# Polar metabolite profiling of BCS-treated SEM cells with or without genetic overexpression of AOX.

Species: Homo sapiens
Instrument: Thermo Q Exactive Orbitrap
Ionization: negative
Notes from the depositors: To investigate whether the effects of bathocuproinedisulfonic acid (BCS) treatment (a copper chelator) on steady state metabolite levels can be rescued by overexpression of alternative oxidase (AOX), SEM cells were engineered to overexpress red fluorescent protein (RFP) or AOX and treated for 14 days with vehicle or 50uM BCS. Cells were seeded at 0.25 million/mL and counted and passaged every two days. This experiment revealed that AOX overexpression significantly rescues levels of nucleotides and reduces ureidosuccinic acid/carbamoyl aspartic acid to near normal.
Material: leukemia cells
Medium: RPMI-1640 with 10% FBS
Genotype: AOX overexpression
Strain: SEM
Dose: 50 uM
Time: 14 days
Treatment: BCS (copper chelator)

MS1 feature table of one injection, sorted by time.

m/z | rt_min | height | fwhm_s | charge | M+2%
136.004 | 3.69 | 8.8e5 | 26 | - | -
112.987 | 3.69 | 6.3e5 | 7 | - | -
156.966 | 3.69 | 5.7e5 | 21 | - | -
120.009 | 3.69 | 4.6e5 | 76 | - | -
184.969 | 3.69 | 4.6e5 | 13 | - | -
82.996 | 3.69 | 4.5e5 | 13 | - | -
151.993 | 3.69 | 2.8e5 | 10 | - | -
99.009 | 3.72 | 9.2e5 | 13 | - | -
153.007 | 3.72 | 6.7e5 | 25 | - | -
220.018 | 3.72 | 4.1e5 | 6 | - | -
295.963 | 3.72 | 2.9e5 | 13 | - | -
152.983 | 3.74 | 7.7e5 | 19 | - | -
195.003 | 3.74 | 6.3e5 | 81 | - | -
87.996 | 3.74 | 5.3e5 | 6 | - | -
155.962 | 3.74 | 3.8e5 | 26 | - | -
94.996 | 3.77 | 1.3e6 | 7 | - | -
153.988 | 3.77 | 1.0e6 | 10 | - | -
164.017 | 3.77 | 6.4e5 | 9 | - | -
148.997 | 3.77 | 3.3e5 | 6 | - | -
128.964 | 3.79 | 8.4e5 | 35 | - | -
127.971 | 3.79 | 7.4e5 | 19 | - | -
824.911 | 3.82 | 1.3e6 | 35 | - | -
268.046 | 3.82 | 1.3e6 | 32 | - | -
167.988 | 3.82 | 9.2e5 | 35 | - | -
618.957 | 3.82 | 7.6e5 | 6 | - | -
416.946 | 3.82 | 5.9e5 | 11 | - | -
350.953 | 3.83 | 3.3e5 | 9 | - | -
106.995 | 3.84 | 1.2e6 | 10 | - | -
302.966 | 3.84 | 6.1e5 | 11 | - | -
154.993 | 3.84 | 5.5e5 | 7 | - | -
156.966 | 3.84 | 5.4e5 | 6 | - | -
278.983 | 3.84 | 3.8e5 | 12 | - | -
153.988 | 3.89 | 1.2e6 | 6 | - | -
594.978 | 3.89 | 8.5e5 | 16 | - | -
155.976 | 3.91 | 1.0e6 | 12 | - | -
201.001 | 3.91 | 9.4e5 | 7 | - | -
154.995 | 3.91 | 8.9e5 | 10 | - | -
353.974 | 3.91 | 5.7e5 | 8 | - | -
395.179 | 3.94 | 1.5e6 | 7 | - | -
94.996 | 3.94 | 1.4e6 | 7 | - | -
202.987 | 3.94 | 9.6e5 | 13 | - | -
138.002 | 3.94 | 9.6e5 | 15 | - | -
340.954 | 3.94 | 9.0e5 | 7 | - | -
350.964 | 3.94 | 7.0e5 | 10 | - | -
153.988 | 3.96 | 1.4e6 | 6 | - | -
152.983 | 3.96 | 1.4e6 | 6 | - | -
261.958 | 3.96 | 7.3e5 | 35 | - | -
127.971 | 3.96 | 6.8e5 | 6 | - | -
263.974 | 3.96 | 4.4e5 | 9 | - | -
87.996 | 3.99 | 1.5e6 | 16 | - | -
259.970 | 3.99 | 1.4e6 | 12 | - | -
138.992 | 3.99 | 1.3e6 | 9 | - | -
157.123 | 3.99 | 7.5e5 | 6 | - | -
153.007 | 3.99 | 7.4e5 | 12 | - | -
306.842 | 3.99 | 5.6e5 | 12 | - | -
108.003 | 4.01 | 1.1e6 | 7 | - | -
173.006 | 4.01 | 8.6e5 | 6 | - | -
151.963 | 4.01 | 6.4e5 | 6 | - | -
278.983 | 4.01 | 5.3e5 | 3 | - | -
243.985 | 4.03 | 1.2e6 | 6 | - | -
112.987 | 4.03 | 1.2e6 | 26 | - | -
139.023 | 4.03 | 1.1e6 | 7 | - | -
170.991 | 4.03 | 6.5e5 | 10 | - | -
618.956 | 4.06 | 8.3e5 | 12 | - | -
262.983 | 4.08 | 1.2e6 | 4 | - | -
205.974 | 4.08 | 1.3e6 | 22 | - | -
176.984 | 4.08 | 8.8e5 | 7 | - | -
305.978 | 4.08 | 8.0e5 | 7 | - | -
185.960 | 4.08 | 7.5e5 | 10 | - | -
307.022 | 4.10 | 1.1e6 | 12 | - | -
257.938 | 4.10 | 7.5e5 | 6 | - | -
197.481 | 4.11 | 9.4e5 | 13 | - | -
197.977 | 4.11 | 8.6e5 | 6 | - | -
136.004 | 4.11 | 5.6e5 | 7 | - | -
306.843 | 4.13 | 7.0e5 | 6 | - | -
273.961 | 4.15 | 5.6e5 | 23 | - | -
228.008 | 4.16 | 1.2e6 | 9 | - | -
399.960 | 4.16 | 5.4e5 | 4 | - | -
396.021 | 4.18 | 1.1e6 | 26 | - | -
180.988 | 4.18 | 1.2e6 | 6 | - | -
189.991 | 4.18 | 1.1e6 | 26 | - | -
155.976 | 4.18 | 1.0e6 | 9 | - | -
91.022 | 4.18 | 7.9e5 | 6 | - | -
258.998 | 4.21 | 1.5e6 | 10 | - | -
88.106 | 4.21 | 9.8e5 | 23 | - | -
189.979 | 4.21 | 8.6e5 | 10 | - | -
246.985 | 4.21 | 7.3e5 | 10 | - | -
394.882 | 4.22 | 1.5e6 | 13 | - | -
153.988 | 4.23 | 1.5e6 | 7 | - | -
164.017 | 4.23 | 1.3e6 | 10 | - | -
139.029 | 4.23 | 7.3e5 | 6 | - | -
430.931 | 4.25 | 7.7e5 | 13 | - | -
200.013 | 4.25 | 1.5e6 | 12 | - | -
202.987 | 4.25 | 1.3e6 | 22 | - | -
275.012 | 4.25 | 7.2e5 | 9 | - | -
823.915 | 4.28 | 1.4e6 | 15 | - | -
286.971 | 4.28 | 7.2e5 | 8 | - | -
259.095 | 4.28 | 7.2e5 | 6 | - | -
176.984 | 4.33 | 1.2e6 | 12 | - | -
141.985 | 4.33 | 1.1e6 | 7 | - | -
222.982 | 4.33 | 9.9e5 | 6 | - | -
263.973 | 4.33 | 6.1e5 | 10 | - | -
430.933 | 4.35 | 5.7e5 | 6 | - | -
795.940 | 4.35 | 1.5e6 | 6 | - | -
154.996 | 4.35 | 1.4e6 | 7 | - | -
200.983 | 4.35 | 1.1e6 | 7 | - | -
149.997 | 4.35 | 1.1e6 | 9 | - | -
246.985 | 4.35 | 1.0e6 | 6 | - | -
283.263 | 4.38 | 1.2e6 | 6 | - | -
257.931 | 4.38 | 9.6e5 | 6 | - | -
241.974 | 4.40 | 1.5e6 | 14 | - | -
286.971 | 4.40 | 1.1e6 | 6 | - | -
151.993 | 4.40 | 1.0e6 | 7 | - | -
258.026 | 4.42 | 1.1e6 | 7 | - | -
140.990 | 4.43 | 9.8e5 | 26 | - | -
201.996 | 4.43 | 8.9e5 | 6 | - | -
257.937 | 4.44 | 1.4e6 | 16 | - | -
188.984 | 4.45 | 1.4e6 | 26 | - | -
353.974 | 4.45 | 1.3e6 | 6 | - | -
212.017 | 4.47 | 1.5e6 | 18 | - | -
154.995 | 4.47 | 1.3e6 | 10 | - | -
155.988 | 4.47 | 8.7e5 | 10 | - | -
243.989 | 4.47 | 8.4e5 | 11 | - | -
229.016 | 4.50 | 1.2e6 | 8 | - | -
305.978 | 4.50 | 1.2e6 | 15 | - | -
175.975 | 4.50 | 1.0e6 | 6 | - | -
189.979 | 4.55 | 1.1e6 | 15 | - | -
289.953 | 4.57 | 8.2e5 | 6 | - | -
246.984 | 4.60 | 8.2e5 | 7 | - | -
108.003 | 4.64 | 1.5e6 | 13 | - | -
353.974 | 4.64 | 1.1e6 | 16 | - | -
294.961 | 4.64 | 8.0e5 | 6 | - | -
88.218 | 4.64 | 6.8e5 | 7 | - | -
273.961 | 4.69 | 7.7e5 | 16 | - | -
88.106 | 4.72 | 1.5e6 | 34 | - | -
167.988 | 4.72 | 1.2e6 | 9 | - | -
173.006 | 4.74 | 1.5e6 | 16 | - | -
207.982 | 4.74 | 1.4e6 | 19 | - | -
214.995 | 4.77 | 1.5e6 | 12 | - | -
141.985 | 4.79 | 1.2e6 | 9 | - | -
261.220 | 4.81 | 6.9e5 | 6 | - | -
352.980 | 4.82 | 1.4e6 | 10 | - | -
200.984 | 4.82 | 9.8e5 | 6 | - | -
176.984 | 4.84 | 1.5e6 | 9 | - | -
246.985 | 4.84 | 1.2e6 | 15 | - | -
185.965 | 4.84 | 1.1e6 | 10 | - | -
241.974 | 4.84 | 1.0e6 | 8 | - | -
212.017 | 4.96 | 1.3e6 | 9 | - | -
307.128 | 4.96 | 1.1e6 | 23 | - | -
199.991 | 4.96 | 1.1e6 | 10 | - | -
260.013 | 4.98 | 9.2e5 | 10 | - | -
260.968 | 4.99 | 1.4e6 | 7 | - | -
307.014 | 5.01 | 1.1e6 | 6 | - | -
138.968 | 5.01 | 1.4e6 | 16 | - | -
139.029 | 5.01 | 9.8e5 | 9 | - | -
138.943 | 5.01 | 9.3e5 | 9 | - | -
286.971 | 5.04 | 1.2e6 | 7 | - | -
141.985 | 5.04 | 1.0e6 | 7 | - | -
234.969 | 5.06 | 1.5e6 | 12 | - | -
247.977 | 5.06 | 9.7e5 | 6 | - | -
176.984 | 5.06 | 9.3e5 | 7 | - | -
306.842 | 5.13 | 9.6e5 | 7 | - | -
88.218 | 5.21 | 9.5e5 | 9 | - | -
174.099 | 5.21 | 9.1e5 | 7 | - | -
243.989 | 5.22 | 7.0e5 | 13 | - | -
353.973 | 5.25 | 1.3e6 | 10 | - | -
244.007 | 5.28 | 9.2e5 | 4 | - | -
310.976 | 5.30 | 9.3e5 | 5 | - | -
275.012 | 5.33 | 1.4e6 | 9 | - | -
197.977 | 5.33 | 1.3e6 | 7 | - | -
246.985 | 5.33 | 1.1e6 | 13 | - | -
257.936 | 5.40 | 1.4e6 | 6 | - | -
175.485 | 5.40 | 1.3e6 | 7 | - | -
335.016 | 5.40 | 1.3e6 | 6 | - | -
168.045 | 5.40 | 1.2e6 | 6 | - | -
78.905 | 5.43 | 1.4e6 | 102 | - | -
170.991 | 5.43 | 1.3e6 | 7 | - | -
263.973 | 5.45 | 1.0e6 | 19 | - | -
120.999 | 5.47 | 1.4e6 | 12 | - | -
140.990 | 5.47 | 1.2e6 | 12 | - | -
173.006 | 5.52 | 1.6e6 | 7 | - | -
200.013 | 5.52 | 1.5e6 | 13 | - | -
108.003 | 5.52 | 1.4e6 | 16 | - | -
112.987 | 5.52 | 1.2e6 | 15 | - | -
273.961 | 5.62 | 8.1e5 | 18 | - | -
123.986 | 5.62 | 1.3e6 | 10 | - | -
88.108 | 5.64 | 1.4e6 | 9 | - | -
278.983 | 5.64 | 1.4e6 | 9 | - | -
155.976 | 5.64 | 1.2e6 | 10 | - | -
199.991 | 5.67 | 1.3e6 | 6 | - | -
151.994 | 5.67 | 1.3e6 | 10 | - | -
258.026 | 5.67 | 1.0e6 | 9 | - | -
184.022 | 5.69 | 1.5e6 | 9 | - | -
246.985 | 5.69 | 1.0e6 | 8 | - | -
188.984 | 5.69 | 1.0e6 | 6 | - | -
234.969 | 5.72 | 1.4e6 | 15 | - | -
305.978 | 5.72 | 9.8e5 | 4 | - | -
416.946 | 5.74 | 6.6e5 | 6 | - | -
594.978 | 5.77 | 1.5e6 | 8 | - | -
230.008 | 5.77 | 1.3e6 | 4 | - | -
